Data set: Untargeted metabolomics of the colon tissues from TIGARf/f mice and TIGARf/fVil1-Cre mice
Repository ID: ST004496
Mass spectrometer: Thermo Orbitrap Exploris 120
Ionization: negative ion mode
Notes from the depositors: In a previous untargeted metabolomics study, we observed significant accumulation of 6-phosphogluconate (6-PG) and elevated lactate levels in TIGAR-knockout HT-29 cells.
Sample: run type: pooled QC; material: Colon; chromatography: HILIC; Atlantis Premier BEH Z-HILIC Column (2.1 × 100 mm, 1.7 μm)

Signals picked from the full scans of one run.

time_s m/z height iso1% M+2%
1 112.0517 2.0e6 - -
3 146.9660 4.5e6 - -
5 146.9660 4.7e6 - -
6 146.9660 4.7e6 - -
6 89.0244 1.6e6 - -
7 146.9659 4.5e6 - -
7 89.0244 1.4e6 - -
8 168.9894 1.7e6 - -
8 146.9660 4.5e6 - -
9 89.0244 1.6e6 - -
10 146.9660 4.6e6 - -
11 112.0517 1.9e6 - -
12 112.0517 1.8e6 - -
12 168.9894 1.8e6 - -
12 146.9660 4.6e6 - -
14 146.9660 4.7e6 - -
15 89.0244 1.7e6 - -
16 112.0517 1.7e6 - -
17 112.0517 1.8e6 - -
17 88.0404 7.4e5 - -
18 89.0244 1.7e6 - -
19 89.0244 1.6e6 - -
19 88.0404 6.5e5 - -
20 85.0043 5.3e5 - -
21 223.0284 9.1e5 6 10
21 88.0404 6.9e5 - -
21 146.9660 4.6e6 - -
22 89.0244 1.6e6 - -
22 88.0404 7.1e5 - -
23 283.2643 1.3e6 21 2
23 168.9894 1.7e6 - -
24 146.9660 4.6e6 - -
24 112.0517 1.8e6 - -
24 281.2486 7.9e5 21 2
24 256.2363 5.6e5 9 -
24 279.2330 5.3e5 - -
26 141.0170 1.9e6 - -
26 89.0244 1.7e6 - -
29 88.0404 6.9e5 - -
29 146.9660 4.6e6 - -
30 89.0244 1.6e6 - -
30 88.0404 7.2e5 - -
32 146.9660 4.7e6 - -
32 88.0404 6.9e5 - -
35 88.0404 6.8e5 - -
35 146.9660 4.5e6 - -
36 89.0244 1.6e6 - -
37 146.9660 4.5e6 - -
39 146.9660 4.5e6 - -
39 89.0244 1.6e6 - -
39 88.0404 6.9e5 - -
40 141.0170 1.8e6 - -
41 168.9894 1.7e6 - -
41 146.9660 4.4e6 - -
42 88.0404 6.9e5 - -
42 146.9660 4.5e6 - -
42 89.0244 1.6e6 - -
45 112.0517 1.7e6 - -
45 88.0404 7.1e5 - -
46 89.0244 1.6e6 - -
46 168.9893 1.6e6 - -
47 112.0517 1.7e6 - -
47 89.0244 1.6e6 - -
47 146.9660 4.6e6 - -
49 89.0244 1.5e6 - -
49 112.0517 1.7e6 - -
50 89.0244 1.6e6 - -
50 146.9660 4.5e6 - -
51 168.9894 1.7e6 - -
52 89.0244 1.6e6 - -
52 88.0404 7.0e5 - -
53 168.9893 1.7e6 - -
53 89.0244 1.5e6 - -
55 146.9660 4.7e6 - -
57 89.0244 1.6e6 - -
57 88.0404 6.8e5 - -
58 168.9894 1.6e6 - -
59 112.0517 1.6e6 - -
59 88.0404 6.8e5 - -
60 146.9660 4.5e6 - -
60 89.0244 1.6e6 - -
61 112.0517 1.6e6 - -
62 89.0244 1.6e6 - -
62 168.9894 1.6e6 - -
62 88.0404 6.7e5 - -
62 89.0244 1.6e6 - -
63 168.9893 1.6e6 - -
64 88.0404 6.8e5 - -
64 112.0517 1.7e6 - -
65 146.9660 4.4e6 - -
67 168.9893 1.7e6 - -
68 89.0244 1.6e6 - -
70 168.9893 1.6e6 - -
71 146.9660 4.4e6 - -
71 89.0244 1.6e6 - -
71 88.0404 6.6e5 - -
72 168.9893 1.6e6 - -
73 146.9660 4.3e6 - -
73 88.0404 6.7e5 - -
73 141.0170 2.0e6 - -
74 89.0244 1.6e6 - -
76 112.0517 1.6e6 - -
76 88.0404 6.8e5 - -
78 168.9894 1.6e6 - -
79 146.9660 4.3e6 - -
79 89.0244 1.6e6 - -
80 89.0244 1.6e6 - -
81 88.0404 6.6e5 - -
82 89.0244 1.6e6 - -
83 146.9660 4.3e6 - -
83 168.9894 1.6e6 - -
84 112.0517 1.6e6 - -
86 89.0244 1.7e6 - -
86 112.0517 1.6e6 - -
87 88.0404 6.9e5 - -
89 168.9893 1.6e6 - -
89 88.0404 6.5e5 - -
92 146.9660 4.2e6 - -
92 89.0244 1.7e6 - -
93 88.0404 7.1e5 - -
94 89.0244 1.7e6 - -
94 112.0517 1.6e6 - -
95 146.9660 4.1e6 - -
95 112.0517 1.5e6 - -
96 146.9660 4.0e6 - -
96 88.0404 6.6e5 - -
97 89.0244 1.7e6 - -
98 141.0170 2.3e6 - -
98 146.9660 4.0e6 0 -
99 88.0404 7.4e5 - -
99 112.0517 1.6e6 - -
101 88.0404 7.2e5 - -
102 146.9660 4.0e6 - -
102 141.0170 2.4e6 - -
102 88.0404 7.2e5 - -
103 112.0517 1.6e6 - -
104 168.9894 1.3e6 - -
105 88.0404 7.3e5 - -
105 89.0244 1.9e6 - -
106 201.0255 1.9e6 - -
107 112.0517 1.6e6 - -
107 88.0404 7.5e5 - -
107 146.9660 3.9e6 - -
110 89.0244 2.1e6 - -
110 88.0404 7.9e5 - -
111 201.0255 2.6e6 - -
111 141.0170 2.8e6 - -
112 146.9660 3.8e6 - -
112 143.9915 5.4e5 3 -
114 89.0244 2.2e6 - -
114 143.9915 5.7e5 - -
115 89.0244 2.3e6 - -
115 88.0404 7.7e5 - -
116 146.9660 3.8e6 - -
117 89.0244 2.3e6 - -
117 112.0517 1.7e6 - -
117 143.9915 5.4e5 - -
118 88.0404 7.8e5 - -
118 143.9914 5.8e5 - -
118 128.0354 5.3e5 - -
119 146.9660 3.7e6 - -
119 168.9894 1.0e6 - -
120 143.9915 5.7e5 - -
120 146.9660 3.6e6 - -
121 146.9660 3.5e6 - -
122 88.0404 8.1e5 - -
122 146.9660 3.8e6 - -
122 143.9915 6.1e5 - -
123 168.9894 9.8e5 - -
124 168.9894 9.2e5 - -
124 146.9660 3.7e6 - -
125 112.0517 1.7e6 - -
125 217.0030 1.5e6 - -
125 88.0404 7.9e5 - -
125 141.0170 3.0e6 - -
127 146.9660 3.6e6 - -
127 168.9894 9.4e5 - -
128 143.9915 5.9e5 - -
129 89.0244 2.7e6 - -
129 88.0404 7.6e5 - -
131 89.0245 2.6e6 - -
133 143.9915 5.9e5 - -
133 112.0517 1.7e6 - -
133 88.0404 8.3e5 - -
134 168.9894 8.9e5 - -
134 146.9660 3.8e6 - -
136 112.0517 1.6e6 - -
136 146.9660 3.7e6 - -
137 112.0517 1.6e6 - -
137 88.0404 8.0e5 - -
137 141.0170 3.1e6 - -
138 168.9894 8.9e5 - -
139 85.0044 5.4e5 - -
139 146.9660 3.7e6 - -
141 168.9894 8.2e5 - -
141 112.0517 1.6e6 - -
142 89.0245 2.8e6 - -
142 143.9915 5.8e5 - -
142 146.9660 3.6e6 - -
143 88.0404 8.0e5 - -
143 89.0244 2.9e6 - -
143 128.0354 5.3e5 - -
146 168.9894 8.7e5 - -
146 128.0354 5.3e5 - -
146 141.0170 3.1e6 - -
146 88.0404 8.2e5 - -
147 146.9660 3.4e6 - -
147 143.9915 5.5e5 - -
147 128.0354 5.4e5 - -
148 146.9660 3.5e6 - -
149 141.0170 3.3e6 - -
149 89.0244 3.1e6 - -
150 146.9660 3.5e6 - -
151 88.0404 7.8e5 - -
151 143.9915 6.0e5 - -
152 88.0404 8.0e5 - -
152 112.0517 1.6e6 - -
152 168.9894 8.1e5 - -
153 88.0404 8.1e5 - -
154 143.9915 5.8e5 - -
155 88.0404 7.8e5 - -
156 89.0244 3.1e6 - -
156 141.0170 3.3e6 - -
157 85.0043 6.2e5 - -
158 89.0244 3.2e6 - -
158 83.0251 5.6e5 - -
159 112.0517 1.6e6 - -
159 88.0404 7.8e5 - -
160 88.0405 7.7e5 - -
161 88.0404 7.9e5 - -
161 112.0517 1.7e6 - -
162 141.0170 3.4e6 - -
162 168.9894 7.4e5 - -
162 143.9915 6.1e5 - -
163 146.9660 3.5e6 - -
163 89.0244 3.4e6 - -
163 83.0251 5.5e5 - -
164 128.0354 5.4e5 - -
164 112.0517 1.6e6 - -
164 203.0231 5.3e5 - -
164 143.9915 6.0e5 3 -
165 88.0404 7.9e5 - -
165 168.9894 7.0e5 - -
166 146.9660 3.4e6 - -
166 141.0170 3.6e6 - -
166 112.0517 1.6e6 - -
166 128.0354 5.3e5 - -
167 128.0354 5.4e5 - -
168 112.0517 1.6e6 - -
169 89.0244 4.1e6 - -
169 128.0354 5.5e5 - -
169 143.9915 6.0e5 - -
171 146.9660 3.4e6 - -
172 88.0404 8.0e5 - -
173 168.9894 7.0e5 - -
173 143.9915 5.8e5 - -
174 134.0472 5.5e5 - -
174 83.0251 5.8e5 - -
175 89.0245 3.5e6 - -
176 128.0354 5.9e5 - -
176 88.0404 8.1e5 - -
177 146.9660 3.3e6 - -
177 203.0231 5.7e5 - -
177 112.0517 1.5e6 - -
177 143.9915 6.0e5 - -
177 168.9894 6.6e5 - -
177 83.0251 5.5e5 - -
178 89.0244 3.7e6 - -
179 128.0354 5.6e5 - -
179 89.0244 3.6e6 - -
179 83.0251 5.5e5 - -
179 112.0517 1.6e6 - -
179 203.0231 5.6e5 - -
180 168.9894 6.0e5 - -
181 143.9915 6.5e5 - -
181 141.0170 3.8e6 - -
181 168.9894 6.3e5 - -
182 88.0404 7.9e5 - -
182 141.0170 4.0e6 - -
182 89.0244 3.7e6 - -
182 143.9915 6.3e5 - -
182 203.0231 6.1e5 - -
183 112.0517 1.6e6 - -
183 143.9915 6.2e5 - -
184 146.9660 3.4e6 - -
184 88.0404 8.3e5 - -
185 168.9894 6.3e5 - -
185 128.0354 6.3e5 - -
185 112.0517 1.6e6 - -
185 143.9915 6.2e5 - -
186 112.0517 1.6e6 - -
187 146.9660 3.4e6 - -
188 141.0170 3.9e6 - -
189 89.0244 3.9e6 - -
189 88.0404 8.1e5 - -
189 168.9894 5.9e5 - -
190 146.9660 3.3e6 - -
190 128.0354 6.3e5 - -
190 141.0170 3.8e6 - -
190 168.9894 6.3e5 - -
190 134.0473 5.5e5 - -
192 83.0251 5.5e5 - -
193 146.9660 3.4e6 - -
194 89.0244 3.9e6 - -
195 203.0231 6.7e5 - -
195 143.9914 6.5e5 - -
195 88.0404 7.6e5 - -
196 143.9915 6.4e5 - -
197 201.0255 4.5e6 13 3
197 89.0244 4.0e6 4 -
197 88.0404 7.5e5 - -
198 89.0244 4.1e6 - -
198 146.9660 3.4e6 - -
198 134.0473 5.5e5 8 -
199 88.0404 7.9e5 - -
199 203.0231 6.3e5 - -
199 89.0244 3.8e6 - -
199 143.9915 6.5e5 2 -
201 112.0517 1.6e6 - -
201 88.0404 8.2e5 - -
201 83.0251 5.7e5 - -
202 134.0472 5.3e5 - -
202 146.9660 3.5e6 - -
202 168.9893 6.0e5 - -
203 128.0354 6.3e5 - -
203 134.0473 5.9e5 - -
203 168.9894 6.0e5 - -
204 112.0517 1.6e6 - -
204 83.0251 5.8e5 - -
206 88.0404 8.2e5 - -
206 83.0251 5.8e5 - -
206 89.0244 3.9e6 - -
206 203.0231 6.0e5 - -
207 88.0404 8.1e5 - -
208 141.0170 4.4e6 - -
208 128.0354 5.4e5 - -
209 112.0517 1.6e6 - -
209 168.9894 6.2e5 - -
210 141.0170 4.0e6 - -
211 146.9660 3.1e6 - -
211 128.0354 5.7e5 - -
211 134.8947 1.9e6 - -
211 119.9470 1.0e6 - -
211 92.9280 6.1e5 - -
211 136.8917 5.9e5 - -
212 134.8947 1.7e6 - -
212 112.0517 1.4e6 - -
212 141.0170 3.8e6 - -
213 168.9894 6.3e5 - -
213 83.0251 5.8e5 - -
213 89.0244 3.6e6 - -
213 146.9660 3.4e6 - -
213 88.0404 7.6e5 - -
213 143.9915 7.0e5 - -
214 112.0517 1.6e6 - -
214 134.0473 5.5e5 - -
215 141.0170 4.6e6 - -
216 83.0251 5.4e5 - -
216 146.9660 3.4e6 - -
216 134.0473 5.7e5 - -
217 88.0404 7.7e5 - -
218 89.0244 3.8e6 - -
218 141.0170 4.8e6 - -
218 134.0473 5.3e5 - -
219 112.0517 1.7e6 - -
219 88.0404 7.6e5 - -
219 83.0251 6.2e5 - -
219 146.9660 3.6e6 - -
219 168.9894 6.7e5 - -
220 134.0473 5.5e5 - -
220 89.0244 3.7e6 - -
222 89.0244 3.4e6 - -
222 168.9894 6.7e5 - -
223 143.9915 7.6e5 - -
223 134.0472 5.6e5 - -
224 89.0244 3.6e6 - -
225 88.0404 7.6e5 - -
225 128.0354 5.9e5 - -
225 134.0472 5.6e5 - -
225 141.0170 5.0e6 - -
225 83.0251 6.2e5 - -
225 203.0231 6.0e5 - -
226 89.0244 3.3e6 - -
228 89.0244 3.3e6 - -
229 88.0404 7.6e5 - -
229 112.0517 1.7e6 - -
229 203.0231 5.4e5 - -
229 89.0244 3.5e6 - -
229 146.9660 3.4e6 - -
230 143.9915 7.5e5 - -
231 146.9660 3.4e6 - -
231 112.0517 1.6e6 - -
232 83.0251 5.9e5 - -
232 85.0043 6.3e5 - -
233 143.9915 7.4e5 - -
233 168.9894 7.3e5 - -
234 146.9660 3.5e6 - -
234 134.0473 5.5e5 - -
235 128.0354 5.3e5 - -
235 89.0244 3.4e6 - -
